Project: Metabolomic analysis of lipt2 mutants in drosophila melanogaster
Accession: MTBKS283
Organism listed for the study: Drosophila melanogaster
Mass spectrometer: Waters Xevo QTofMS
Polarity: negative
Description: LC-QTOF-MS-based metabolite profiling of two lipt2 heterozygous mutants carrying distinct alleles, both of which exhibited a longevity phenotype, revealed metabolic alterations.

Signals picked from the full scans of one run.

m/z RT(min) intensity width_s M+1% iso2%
102.957 19.55 3.0e0 10 - -
128.960 19.56 8.1e0 5 - -
154.997 19.56 2.0e0 6 - -
105.018 19.57 5.1e0 6 - -
243.978 19.58 2.0e0 6 - -
125.040 19.63 3.0e0 8 - -
242.968 19.64 8.1e0 9 - -
128.007 19.64 4.1e0 4 - -
158.003 19.65 4.1e0 6 - -
240.972 19.69 1.5e1 4 - -
218.009 19.69 8.1e0 9 - -
59.221 19.69 2.0e0 5 - -
142.972 19.74 1.6e1 14 - -
128.957 19.75 9.1e0 8 - -
142.023 19.75 7.1e0 6 - -
125.046 19.76 3.0e0 8 - -
102.953 19.81 3.0e0 6 - -
157.995 19.81 2.0e0 4 - -
128.000 19.83 3.0e0 6 - -
240.965 19.85 1.6e1 7 - -
128.962 19.88 8.6e0 5 - -
170.836 19.91 3.0e0 5 - -
284.993 19.93 4.1e0 6 - -
